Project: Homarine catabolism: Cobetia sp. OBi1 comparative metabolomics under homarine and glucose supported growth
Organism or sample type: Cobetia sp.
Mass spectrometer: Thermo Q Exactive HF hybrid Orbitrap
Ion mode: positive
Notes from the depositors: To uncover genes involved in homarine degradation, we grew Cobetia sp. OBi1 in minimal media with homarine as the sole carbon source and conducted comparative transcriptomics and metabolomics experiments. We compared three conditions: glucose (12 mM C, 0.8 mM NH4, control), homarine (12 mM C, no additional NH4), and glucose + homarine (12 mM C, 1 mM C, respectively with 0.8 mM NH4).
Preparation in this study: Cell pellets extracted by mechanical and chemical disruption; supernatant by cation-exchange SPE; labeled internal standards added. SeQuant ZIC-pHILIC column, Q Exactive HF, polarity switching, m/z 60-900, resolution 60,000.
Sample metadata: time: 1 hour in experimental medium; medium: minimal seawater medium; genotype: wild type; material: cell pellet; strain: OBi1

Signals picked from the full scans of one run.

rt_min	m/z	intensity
9.91	338.056	1.4e4
9.91	350.121	1.2e4
9.91	207.124	8.8e3
9.93	174.076	3.0e4
9.93	119.083	8.5e3
9.94	139.058	2.6e4
9.94	236.073	2.0e4
9.94	354.051	1.9e4
9.94	366.117	1.4e4
9.94	157.097	1.2e4
9.94	383.400	1.1e4
9.94	221.040	8.1e3
9.94	98.919	7.9e3
9.94	137.107	7.5e3
9.96	398.994	2.3e4
9.96	140.071	1.4e4
9.96	155.054	1.2e4
9.96	95.019	1.1e4
9.96	156.138	8.5e3
9.96	115.050	7.9e3
9.98	127.073	6.0e4
9.98	355.934	5.9e4
9.98	147.055	2.6e4
9.98	552.871	1.3e4
9.98	104.037	9.0e3
9.98	108.069	7.9e3
9.99	204.087	9.0e4
9.99	120.081	9.4e3
9.99	119.083	8.8e3
10.01	294.952	1.9e4
10.01	178.072	1.4e4
10.01	221.988	1.3e4
10.03	80.948	8.7e4
10.03	194.118	8.5e4
10.03	131.082	5.5e4
10.03	198.043	4.0e4
10.03	111.067	2.8e4
10.03	134.081	2.7e4
10.03	370.046	2.0e4
10.03	400.992	1.2e4
